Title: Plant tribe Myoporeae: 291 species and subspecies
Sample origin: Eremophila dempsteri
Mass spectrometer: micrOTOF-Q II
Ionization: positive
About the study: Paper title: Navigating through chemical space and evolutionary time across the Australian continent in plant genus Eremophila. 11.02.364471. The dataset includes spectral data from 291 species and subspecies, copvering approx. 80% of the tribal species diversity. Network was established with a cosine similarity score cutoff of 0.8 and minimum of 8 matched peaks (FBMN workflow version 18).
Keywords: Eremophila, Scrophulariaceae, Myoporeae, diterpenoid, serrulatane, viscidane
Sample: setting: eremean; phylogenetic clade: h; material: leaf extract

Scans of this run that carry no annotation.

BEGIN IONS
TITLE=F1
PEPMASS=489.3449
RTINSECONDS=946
95.0882 6
119.0859 10
131.0903 5
145.0621 6
147.1187 5
163.1466 6
187.1490 10
189.1627 8
201.1649 16
203.1777 5
205.1638 24
207.1730 7
217.1966 5
223.1694 12
247.1680 10
249.1491 6
251.1660 7
252.1686 6
301.2198 6
315.2329 5
407.3317 7
425.3518 6
426.3487 10
443.3554 100
443.5159 6
444.3544 36
445.3627 6
471.4262 6
END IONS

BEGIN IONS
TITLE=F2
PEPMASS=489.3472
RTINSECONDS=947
149.1298 6
151.1100 5
175.1438 5
177.1611 5
187.1469 7
191.1720 6
201.1652 17
203.1806 7
205.1613 28
206.1695 6
219.1735 7
223.1686 22
247.1743 14
249.1848 8
251.1619 8
301.2107 5
407.3428 9
425.3391 8
426.3470 6
426.3900 5
427.3607 5
435.3333 6
443.3534 100
444.3578 38
445.3582 7
471.3448 7
472.3540 5
489.3499 6
END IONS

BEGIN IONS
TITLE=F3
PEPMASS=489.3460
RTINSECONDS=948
109.1004 4
149.1344 3
163.1509 5
177.1611 3
179.1397 3
187.1503 7
189.1577 3
201.1677 10
203.1836 4
205.1591 21
206.1652 5
219.1812 5
221.1604 3
223.1689 14
237.1915 4
247.1699 11
251.1697 4
301.2111 3
303.2435 4
407.3330 9
425.3374 6
435.3246 6
436.3224 4
443.3542 100
443.5097 3
444.3601 28
445.3680 5
471.3551 3
END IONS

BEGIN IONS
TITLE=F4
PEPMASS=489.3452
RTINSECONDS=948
107.0847 3
133.1021 4
135.1216 4
163.1457 3
177.1653 3
187.1482 6
189.1660 4
201.1644 9
203.1779 4
205.1612 17
206.1599 6
219.1791 3
223.1732 9
231.1787 3
235.1717 4
247.1708 9
301.2135 3
315.2340 4
407.3333 9
425.3452 7
426.3390 3
435.3210 4
443.3540 100
444.3540 31
445.3582 4
453.3328 4
471.3458 3
472.3445 4
END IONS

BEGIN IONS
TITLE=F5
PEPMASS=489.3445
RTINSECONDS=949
95.0852 4
109.0984 5
119.0822 3
149.1050 3
163.1170 2
165.1323 3
175.1529 4
178.1725 3
187.1471 9
201.1638 14
202.1609 3
205.1643 20
219.1652 3
223.1702 11
224.1753 3
247.1657 4
251.1658 2
301.2142 3
407.3266 8
408.3366 3
425.3352 8
426.3447 3
435.3368 5
443.3530 100
444.3577 33
445.3664 4
453.3386 5
471.3505 6
END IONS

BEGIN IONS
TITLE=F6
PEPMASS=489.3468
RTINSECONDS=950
120.0911 3
121.0990 3
131.0877 3
147.1151 3
154.0843 3
161.1364 3
163.1119 3
163.1487 6
177.1687 7
201.1619 12
203.1807 5
204.1340 3
205.1577 15
206.1684 7
219.1735 4
223.1691 10
247.1729 9
251.1584 5
255.2101 3
287.1915 3
407.3251 9
425.3424 9
426.4109 3
435.3253 3
443.3523 100
444.3589 31
453.3426 3
471.3794 4
END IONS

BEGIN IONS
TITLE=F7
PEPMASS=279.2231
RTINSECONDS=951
67.0546 87
68.0569 13
69.0697 7
79.0535 7
81.0707 100
82.0742 11
91.0525 11
93.0695 17
95.0868 69
96.0903 7
105.0724 4
107.0879 11
109.1023 24
121.0996 7
123.1193 5
135.1147 6
145.1058 6
END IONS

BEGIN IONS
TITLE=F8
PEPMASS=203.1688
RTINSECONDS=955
67.0556 30
69.0699 9
77.0388 6
79.0535 20
81.0698 21
91.0556 41
93.0693 27
95.0861 24
105.0710 100
106.0758 12
107.0858 15
109.1015 13
117.0727 11
119.0863 67
120.0961 5
121.1005 12
123.1143 6
131.0878 13
133.1012 45
135.1186 7
145.1071 9
147.1171 71
148.1216 11
159.1135 9
161.1345 11
173.1416 6
174.1444 6
175.1515 6
END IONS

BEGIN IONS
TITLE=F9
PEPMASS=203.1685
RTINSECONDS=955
67.0540 29
69.0697 9
77.0368 5
79.0548 19
81.0690 25
83.0862 4
91.0546 40
93.0699 18
95.0854 33
105.0702 100
106.0737 7
107.0839 14
109.1020 19
117.0674 6
119.0857 54
120.0883 5
121.1037 14
131.0914 7
133.1015 34
135.1167 9
145.1022 7
146.1031 6
147.1179 55
148.1198 11
159.1178 5
160.1248 13
161.1344 17
175.1477 5
END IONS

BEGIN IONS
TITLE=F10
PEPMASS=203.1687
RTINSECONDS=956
67.0546 16
69.0688 13
77.0385 7
79.0542 17
81.0698 30
91.0548 43
93.0704 24
95.0860 30
105.0702 100
106.0732 6
107.0862 14
109.1020 22
117.0704 7
119.0859 64
120.0903 5
121.1029 13
123.1166 6
131.0867 8
132.0934 6
133.1009 50
134.1070 6
145.1039 9
147.1173 51
148.1210 5
159.1198 4
160.1262 7
161.1345 18
175.1490 8
END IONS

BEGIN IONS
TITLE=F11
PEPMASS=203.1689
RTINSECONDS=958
67.0535 20
69.0705 12
77.0388 5
79.0547 15
81.0700 23
91.0552 32
93.0706 24
95.0853 26
105.0700 100
106.0743 8
107.0852 16
109.1013 20
117.0717 5
119.0859 49
120.0885 6
121.1016 9
123.1161 4
131.0861 9
133.1024 40
134.1050 5
135.1179 5
145.1009 11
147.1174 51
148.1213 7
159.1190 6
160.1227 5
161.1332 16
175.1485 5
END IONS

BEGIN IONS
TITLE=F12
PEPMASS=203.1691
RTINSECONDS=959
67.0539 20
69.0704 11
77.0390 8
79.0529 18
81.0699 25
91.0555 41
92.0579 4
93.0702 23
95.0864 32
105.0710 100
106.0739 9
107.0866 15
109.1010 18
117.0717 9
119.0863 52
120.0878 6
121.1022 13
131.0854 9
133.1019 42
134.1067 4
135.1206 5
145.1006 10
147.1181 54
148.1205 7
159.1190 5
160.1241 5
161.1342 14
175.1492 6
END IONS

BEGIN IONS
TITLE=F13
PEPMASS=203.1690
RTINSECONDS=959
67.0535 20
69.0700 10
77.0377 4
79.0540 14
81.0697 30
83.0849 5
91.0546 49
93.0710 20
94.0724 3
95.0856 29
105.0705 100
106.0736 12
107.0858 13
109.1020 23
117.0707 6
119.0859 58
120.0882 8
121.1019 11
131.0863 9
133.1017 44
134.1045 6
145.1015 10
147.1176 55
148.1214 7
159.1156 4
160.1230 3
161.1324 18
175.1470 5
END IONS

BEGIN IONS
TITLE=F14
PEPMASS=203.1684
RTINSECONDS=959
67.0540 19
69.0694 11
77.0387 5
79.0541 19
81.0699 25
91.0545 43
92.0598 4
93.0705 21
95.0873 26
105.0706 100
106.0725 10
107.0864 17
109.1018 22
117.0735 6
119.0860 55
120.0929 5
121.1019 12
123.1173 4
131.0855 8
133.1020 41
145.1028 11
147.1181 54
148.1226 7
159.1184 6
160.1239 4
161.1319 17
173.1339 3
175.1537 4
END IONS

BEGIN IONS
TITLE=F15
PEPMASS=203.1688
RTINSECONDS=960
67.0545 16
69.0704 12
77.0398 5
79.0541 15
81.0699 21
91.0539 40
93.0700 20
95.0862 25
105.0704 100
106.0745 8
107.0855 15
109.1020 15
119.0861 50
120.0897 5
121.1015 12
123.1177 5
131.0852 8
133.1023 40
134.1054 3
135.1157 4
145.1017 10
146.1051 3
147.1169 51
148.1201 7
159.1176 5
160.1243 5
161.1312 18
175.1498 5
END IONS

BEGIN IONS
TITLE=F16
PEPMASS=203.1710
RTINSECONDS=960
67.0543 20
69.0689 15
77.0397 5
79.0547 18
81.0691 31
91.0557 48
92.0593 6
93.0705 22
95.0868 30
105.0702 100
106.0735 7
107.0858 18
109.1037 19
117.0703 9
119.0865 57
120.0912 5
121.1030 12
123.1157 7
131.0876 10
133.1016 42
134.1057 5
145.1004 10
147.1171 63
148.1204 11
159.1181 4
160.1240 4
161.1319 18
175.1460 4
END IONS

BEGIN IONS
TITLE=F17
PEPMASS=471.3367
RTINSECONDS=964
95.0868 22
107.0848 18
109.1014 15
121.0984 12
133.1030 15
147.1194 15
159.1175 16
161.1352 15
173.1375 12
175.1430 19
177.1704 15
187.1494 28
189.1645 38
191.1767 19
201.1647 100
203.1775 15
205.1598 35
206.1634 13
219.1746 30
221.1906 16
233.1860 15
235.1634 30
237.1867 22
247.1704 43
248.1689 15
389.3238 12
407.3414 24
425.3435 13
END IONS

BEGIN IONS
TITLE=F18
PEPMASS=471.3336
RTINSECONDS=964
95.0858 15
109.1029 18
119.0864 22
121.1031 24
133.1013 17
135.1185 17
149.0986 14
159.1191 13
161.1307 17
163.1493 23
175.1533 32
187.1524 39
189.1668 39
191.1785 26
201.1654 100
202.1698 16
203.1799 32
205.1589 60
206.1594 19
215.1765 15
219.1785 36
233.2002 16
235.1750 19
247.1701 46
249.1851 14
389.3168 14
407.3297 39
425.3368 16
END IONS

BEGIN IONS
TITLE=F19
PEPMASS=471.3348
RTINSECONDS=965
95.0850 25
109.1040 16
119.0850 18
133.1025 20
147.1154 15
149.0972 14
149.1301 20
151.1139 13
163.1478 17
167.1100 12
175.1471 20
177.1268 12
177.1633 21
187.1504 19
189.1633 34
191.1776 30
201.1650 100
202.1683 21
203.1811 23
205.1600 54
219.1760 53
220.1746 13
235.1705 22
237.1880 14
247.1681 37
407.3319 23
425.3402 16
425.3932 12
END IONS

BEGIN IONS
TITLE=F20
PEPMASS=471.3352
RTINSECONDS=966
95.0861 15
107.0862 15
109.1013 19
121.0999 21
133.1015 20
147.1153 23
149.1092 14
161.1352 14
163.1487 27
175.1487 28
177.1648 34
187.1500 43
189.1672 50
191.1792 26
201.1627 100
202.1714 15
203.1788 21
205.1609 51
215.1783 18
219.1745 62
223.1738 15
235.1676 29
237.1780 19
247.1706 33
248.1701 14
407.3326 38
408.3356 18
425.3492 15
END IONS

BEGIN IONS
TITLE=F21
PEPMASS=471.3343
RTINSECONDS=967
95.0870 10
109.1031 10
119.0926 10
121.0994 11
135.1184 12
149.1294 13
159.1172 16
161.1334 12
163.1459 18
175.1487 11
177.1640 16
187.1479 30
189.1675 27
191.1781 16
201.1657 100
202.1680 11
203.1802 14
205.1611 43
215.1762 11
219.1780 30
235.1706 21
237.1821 11
247.1704 25
248.1712 10
407.3388 29
408.3374 12
425.3422 26
435.3272 12
END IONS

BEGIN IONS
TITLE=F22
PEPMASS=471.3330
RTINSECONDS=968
95.0849 15
107.0828 17
109.0998 16
119.0867 18
135.1212 12
147.1233 16
159.1154 13
163.1117 14
163.1512 19
175.1512 20
177.1609 20
187.1517 25
189.1630 39
191.1797 20
201.1657 100
202.1672 14
203.1795 18
205.1592 48
215.1837 20
219.1772 50
220.1756 14
229.1951 17
235.1693 25
237.1909 15
247.1734 25
301.2204 16
407.3308 42
425.3484 18
END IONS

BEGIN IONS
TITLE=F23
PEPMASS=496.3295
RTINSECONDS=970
104.1073 82
167.1040 7
184.0749 100
185.0770 11
313.2851 5
313.3140 7
332.0682 6
478.3222 8
END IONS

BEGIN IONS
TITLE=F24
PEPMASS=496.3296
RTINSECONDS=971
104.1078 56
135.1189 6
137.0890 4
184.0757 100
185.0867 6
478.3328 6
479.3561 5
496.3366 40
END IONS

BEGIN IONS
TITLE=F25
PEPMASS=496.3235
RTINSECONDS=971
95.0910 4
104.1070 63
184.0747 100
185.0722 6
201.1613 4
258.1046 4
314.2837 4
478.3317 6
END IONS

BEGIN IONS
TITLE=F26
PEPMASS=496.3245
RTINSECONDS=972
86.0968 8
104.1073 64
124.9991 4
136.9834 4
184.0740 100
185.0780 9
258.1159 7
478.3344 7
END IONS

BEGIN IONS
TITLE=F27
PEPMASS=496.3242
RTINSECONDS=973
104.1063 79
135.0770 4
184.0737 100
185.0769 5
185.1199 5
313.2839 9
419.2221 5
478.2901 4
493.5026 4
END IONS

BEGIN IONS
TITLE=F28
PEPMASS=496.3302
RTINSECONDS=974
86.0990 4
104.1067 73
121.1011 4
147.1114 4
179.1394 5
184.0752 100
185.0752 5
258.1306 4
478.3382 9
496.3347 45
END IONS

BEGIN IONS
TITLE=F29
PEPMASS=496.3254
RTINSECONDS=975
86.0958 7
104.1072 83
105.1074 5
124.1304 4
173.0248 4
178.0855 4
184.0742 100
185.0805 8
186.0895 7
186.1220 4
258.1117 6
266.1953 5
313.2695 5
478.3398 4
END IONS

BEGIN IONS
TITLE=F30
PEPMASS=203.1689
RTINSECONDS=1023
67.0553 36
68.0547 7
69.0705 9
77.0350 5
79.0550 17
81.0698 37
91.0543 40
93.0706 21
95.0868 74
97.0602 6
105.0706 100
106.0703 7
107.0853 36
109.1014 34
115.0564 5
119.0864 48
120.0889 11
121.1011 27
123.1157 9
131.0853 12
133.1009 32
134.1143 11
145.1042 13
147.1174 45
159.1147 6
161.1321 15
173.1290 8
END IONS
